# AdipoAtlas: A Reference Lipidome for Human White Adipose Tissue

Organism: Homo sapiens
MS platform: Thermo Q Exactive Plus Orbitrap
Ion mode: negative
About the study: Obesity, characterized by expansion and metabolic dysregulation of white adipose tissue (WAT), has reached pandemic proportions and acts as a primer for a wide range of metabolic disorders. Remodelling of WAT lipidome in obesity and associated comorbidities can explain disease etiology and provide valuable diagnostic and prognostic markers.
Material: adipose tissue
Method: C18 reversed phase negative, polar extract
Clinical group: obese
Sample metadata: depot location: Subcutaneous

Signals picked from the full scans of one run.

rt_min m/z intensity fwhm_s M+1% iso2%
27.48 404.882 4.7e4 17 - -
27.48 730.830 3.5e4 10 - -
27.48 514.893 9.0e5 65 9 3
27.48 650.868 3.5e5 52 - -
27.48 498.916 2.4e5 16 18 -
27.48 566.903 2.0e5 15 23 12
27.48 786.843 1.3e5 16 23 -
27.48 634.890 1.2e5 10 23 -
27.48 402.885 8.1e4 73 - -
27.48 128.959 6.9e4 5 - -
27.48 506.861 5.8e4 60 - -
27.48 406.880 3.9e4 13 - -
27.48 356.888 3.5e4 40 - -
27.48 380.863 3.4e4 36 - -
27.48 798.817 3.4e4 5 - -
27.48 382.911 3.3e4 16 - -
27.48 832.835 3.2e4 4 - -
27.48 286.922 3.2e4 12 - -
27.48 990.804 3.2e4 9 - -
27.48 866.804 3.1e4 9 - -
27.49 430.928 3.3e5 26 15 12
27.49 458.879 1.0e5 7 - -
27.49 526.866 9.3e4 16 - -
27.49 666.842 8.9e4 6 - -
27.49 734.829 6.0e4 5 - -
27.49 420.899 5.2e4 160 - -
27.49 860.787 4.2e4 4 - -
27.49 288.900 3.6e4 10 - -
27.49 870.804 3.3e4 5 - -
27.49 542.841 3.1e4 5 - -
27.50 446.906 1.0e6 51 10 3
27.50 294.953 1.0e6 6 10 14
27.50 159.979 4.5e5 6 14 -
27.50 114.989 3.2e5 6 16 14
27.50 130.983 2.7e5 6 13 17
27.50 254.917 2.7e5 7 - -
27.50 227.967 2.2e5 5 18 -
27.50 322.904 1.8e5 12 - -
27.50 530.867 1.4e5 5 - -
27.50 390.892 1.3e5 35 - -
27.50 598.855 1.2e5 5 - -
27.50 352.912 1.1e5 160 - -
27.50 164.947 8.8e4 6 - -
27.50 148.950 8.4e4 6 - -
27.50 370.886 6.8e4 53 - -
27.50 354.909 5.9e4 114 - -
27.50 396.891 5.2e4 7 - -
27.50 848.813 5.0e4 3 - -
27.50 436.884 4.3e4 2 - -
27.50 792.800 4.1e4 4 - -
27.50 724.813 3.9e4 3 - -
27.50 476.921 3.8e4 5 - -
27.50 311.944 3.7e4 4 - -
27.50 764.848 3.6e4 5 - -
27.50 916.800 3.3e4 7 - -
27.50 361.776 3.2e4 5 - -
27.51 138.860 2.7e5 7 - -
27.51 492.899 2.6e5 4 16 16
27.51 186.929 2.4e5 6 - -
27.51 560.886 2.1e5 4 20 13
27.51 712.838 1.8e5 3 - -
27.51 628.873 1.4e5 4 - -
27.51 588.837 1.3e5 3 - -
27.51 462.880 1.2e5 5 - -
27.51 520.849 1.2e5 4 - -
27.51 300.902 1.1e5 82 - -
27.51 394.892 1.1e5 4 - -
27.51 216.937 1.0e5 31 - -
27.51 408.934 1.0e5 3 - -
27.51 780.825 9.5e4 4 - -
27.51 656.825 9.3e4 4 - -
27.51 284.924 7.4e4 6 - -
27.51 696.861 7.2e4 4 - -
27.51 300.909 6.2e4 3 - -
27.51 363.774 4.9e4 4 - -
27.51 175.969 4.6e4 6 - -
27.51 395.908 4.4e4 53 - -
27.51 854.769 4.2e4 3 - -
27.51 368.897 4.1e4 3 - -
27.51 221.800 4.0e4 15 - -
27.51 302.899 3.7e4 30 - -
27.51 180.862 3.7e4 5 - -
27.51 422.944 3.5e4 3 - -
27.51 634.822 3.3e4 12 - -
27.51 328.904 3.1e4 8 - -
27.52 136.862 4.0e5 8 - -
27.52 424.911 3.8e5 4 15 12
27.52 644.851 3.4e5 4 12 -
27.52 384.875 1.9e5 4 - -
27.52 452.862 1.5e5 3 - -
27.52 650.808 1.2e5 3 - -
27.52 660.825 7.5e4 3 - -
27.52 566.834 7.1e4 4 - -
27.52 498.847 6.9e4 4 - -
27.52 842.796 5.9e4 2 - -
27.52 718.796 5.2e4 4 - -
27.52 728.812 4.2e4 3 - -
27.52 259.933 4.1e4 7 - -
27.52 326.905 4.0e4 4 - -
27.52 758.832 3.9e4 4 - -
27.52 243.956 3.5e4 5 - -
27.53 508.876 1.0e6 4 8 -
27.53 576.864 6.2e5 4 10 -
27.53 356.924 4.4e5 5 11 13
27.53 272.959 4.4e5 4 18 24
27.53 316.887 2.2e5 5 - -
27.53 622.856 1.7e5 4 27 -
27.53 524.850 1.5e5 3 - -
27.53 582.820 1.4e5 3 - -
27.53 592.838 1.2e5 3 - -
27.53 774.809 1.1e5 3 - -
27.53 444.882 8.5e4 6 - -
27.53 560.826 7.4e4 5 - -
27.53 780.766 6.5e4 3 - -
27.53 690.844 6.2e4 4 - -
27.53 848.753 5.7e4 2 - -
27.53 722.795 5.5e4 3 - -
27.53 430.867 4.5e4 3 - -
27.53 486.845 4.0e4 5 - -
27.53 512.869 3.8e4 3 - -
27.53 498.855 3.8e4 3 - -
27.53 167.837 3.1e4 29 - -
27.54 236.759 7.7e5 4 - -
27.54 638.834 5.1e5 5 12 -
27.54 248.900 3.4e5 9 - -
27.54 706.821 2.2e5 3 14 -
27.54 554.869 2.1e5 5 36 -
27.54 446.845 2.1e5 7 - -
27.54 514.832 2.1e5 4 - -
27.54 238.757 1.7e5 5 - -
27.54 712.778 9.9e4 3 - -
27.54 430.860 8.7e4 3 - -
27.54 836.779 8.2e4 5 - -
27.54 684.827 7.6e4 5 - -
27.54 842.736 6.0e4 5 - -
27.54 246.936 5.9e4 8 - -
27.54 218.982 5.8e4 10 - -
27.54 294.893 4.7e4 6 - -
27.54 418.858 4.7e4 7 - -
27.54 910.724 4.7e4 4 - -
27.54 334.893 4.6e4 6 - -
27.54 972.693 4.1e4 6 - -
27.54 752.814 4.0e4 5 - -
27.54 262.930 3.5e4 3 - -
27.54 432.857 3.2e4 3 - -
27.54 223.798 3.2e4 19 - -
27.55 142.896 3.8e5 3 - -
27.55 576.803 3.0e5 7 - -
27.55 644.791 1.7e5 5 - -
27.55 328.665 1.5e5 5 - -
27.55 456.863 1.1e5 6 - -
27.55 586.821 1.1e5 6 - -
27.55 278.907 8.9e4 5 - -
27.55 305.926 6.9e4 6 - -
27.55 574.839 6.4e4 6 - -
27.55 582.759 6.1e4 5 - -
27.55 362.880 4.8e4 5 - -
27.55 280.905 3.9e4 5 - -
27.55 560.817 3.8e4 5 - -
27.55 650.747 3.8e4 3 - -
27.55 458.861 3.3e4 4 - -
27.55 904.766 3.1e4 3 - -
27.55 570.847 1.0e6 6 10 -
27.55 134.866 9.1e5 8 - -
27.55 332.660 3.2e5 6 - -
27.55 486.882 2.7e5 7 20 17
27.55 330.662 2.6e5 6 - -
27.55 334.657 2.0e5 6 - -
27.55 768.792 1.9e5 6 18 -
27.55 616.840 1.5e5 5 20 -
27.55 506.852 1.1e5 8 - -
27.55 210.884 8.4e4 61 - -
27.55 654.808 7.7e4 5 - -
27.55 174.959 7.5e4 5 - -
27.55 362.872 7.0e4 5 - -
27.55 336.655 6.1e4 7 - -
27.55 492.838 5.0e4 6 - -
27.55 402.917 4.8e4 5 - -
27.55 304.904 4.2e4 4 - -
27.55 292.929 4.0e4 6 - -
27.55 554.808 3.6e4 7 - -
27.55 622.797 3.6e4 4 - -
27.55 140.898 3.5e4 7 - -
27.55 1102.650 3.3e4 4 - -
27.55 588.819 3.1e4 6 - -
27.56 100.904 7.8e5 11 - -
27.56 102.902 4.7e5 6 - -
27.56 700.804 4.1e5 7 15 -
27.56 240.795 4.1e5 22 - -
27.56 189.008 3.1e5 12 - -
27.56 178.978 3.1e5 4 - -
27.56 174.871 3.0e5 3 - -
27.56 294.885 2.3e5 8 - -
27.56 202.798 2.2e5 12 - -
27.56 289.937 1.9e5 7 32 -
27.56 706.761 1.7e5 6 15 -
27.56 306.910 1.2e5 9 - -
27.56 130.966 1.2e5 9 - -
27.56 548.852 1.1e5 8 28 -
27.56 774.748 9.5e4 6 - -
